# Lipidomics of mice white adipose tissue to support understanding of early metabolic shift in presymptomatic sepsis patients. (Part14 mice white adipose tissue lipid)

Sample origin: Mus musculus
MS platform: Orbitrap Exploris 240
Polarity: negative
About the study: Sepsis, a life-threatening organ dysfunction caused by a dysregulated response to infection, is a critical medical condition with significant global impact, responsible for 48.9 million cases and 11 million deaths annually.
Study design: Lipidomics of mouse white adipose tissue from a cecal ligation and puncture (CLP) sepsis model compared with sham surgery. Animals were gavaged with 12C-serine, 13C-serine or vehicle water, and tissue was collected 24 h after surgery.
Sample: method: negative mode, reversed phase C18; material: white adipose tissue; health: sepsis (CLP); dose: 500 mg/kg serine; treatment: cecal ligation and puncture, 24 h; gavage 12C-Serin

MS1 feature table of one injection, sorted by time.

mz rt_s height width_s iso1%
288.936 489 3.5e5 21 -
1100.133 489 3.3e5 14 -
1005.152 489 3.2e5 9 -
1118.138 489 3.0e5 10 104
1065.212 489 2.8e5 9 96
1104.134 489 1.6e5 4 -
1039.129 490 3.0e5 8 -
995.195 490 2.3e5 12 -
1108.110 490 2.2e5 15 -
937.181 490 1.5e5 6 -
977.133 490 6.0e5 4 91
1047.116 490 5.7e5 12 -
976.131 490 5.7e5 3 -
966.102 490 5.6e5 4 56
1049.159 490 3.9e5 8 -
1034.154 490 3.5e5 10 -
1110.106 490 3.3e5 3 -
1057.099 490 2.5e5 13 -
1063.126 490 2.2e5 10 -
760.549 491 2.2e5 10 -
839.185 491 2.1e5 7 -
749.133 492 8.2e5 9 -
818.177 492 5.4e5 10 -
743.207 492 3.4e5 5 -
832.511 492 2.2e5 12 -
653.088 492 3.0e5 10 -
803.196 492 1.3e5 15 -
860.185 493 3.2e5 9 -
672.101 493 2.1e5 7 -
655.088 493 1.9e5 7 -
952.179 493 4.5e5 7 -
892.171 493 4.2e5 10 -
787.576 493 2.4e5 7 70
750.134 493 2.4e5 10 -
862.184 493 2.3e5 6 -
811.127 493 2.1e5 7 -
920.206 493 1.7e5 5 -
489.829 493 1.3e5 85 -
900.181 494 5.2e5 9 60
927.562 494 3.1e5 9 81
744.227 494 2.6e5 5 -
958.054 495 6.7e5 8 87
930.112 495 4.8e5 9 77
945.083 495 1.8e5 7 76
1000.091 495 1.8e5 5 93
1063.536 495 1.5e5 5 -
949.089 495 1.4e5 7 -
960.051 495 7.8e5 7 72
865.592 495 6.6e5 9 38
968.087 495 5.1e5 8 62
859.186 495 4.0e5 9 -
920.081 495 3.8e5 7 -
861.184 495 3.3e5 9 -
671.099 495 2.8e5 7 -
995.548 495 1.8e5 8 -
812.127 495 1.3e5 8 -
875.159 496 6.9e5 12 49
796.598 496 5.3e5 8 -
819.175 496 2.4e5 9 -
794.141 496 2.1e5 6 -
946.155 496 1.7e5 5 -
568.089 497 8.5e5 7 53
521.082 497 8.4e5 8 47
879.195 497 4.0e5 7 87
921.083 497 4.0e5 7 -
838.185 497 4.0e5 10 -
929.071 497 2.6e5 6 -
982.087 497 2.1e5 7 89
933.579 497 1.6e5 10 -
814.593 497 1.4e5 5 -
420.841 497 1.2e5 7 -
919.206 497 1.7e5 3 -
782.494 498 2.7e5 9 59
877.159 498 1.5e5 10 -
352.854 499 1.8e5 3 -
920.562 499 1.6e5 10 77
882.194 499 1.4e5 5 -
810.565 499 7.7e5 10 46
844.466 499 2.2e5 9 -
902.113 501 5.8e5 9 57
820.186 501 2.3e5 6 52
595.098 501 1.6e5 7 46
886.051 501 1.5e5 9 -
892.084 502 9.4e5 9 77
793.169 502 2.3e5 8 71
814.500 503 4.0e5 9 43
876.469 503 2.8e5 9 48
1085.129 503 2.2e5 11 96
937.181 503 3.5e5 7 83
884.053 503 3.5e5 9 52
882.056 503 2.6e5 9 -
883.056 503 2.5e5 8 -
882.487 503 1.2e5 8 71
1072.068 503 1.2e5 13 65
944.457 505 1.5e5 9 -
854.061 505 1.5e5 7 -
843.167 505 1.4e5 7 -
852.063 506 1.3e5 7 79
893.156 507 6.7e5 11 85
1007.150 507 2.9e5 10 77
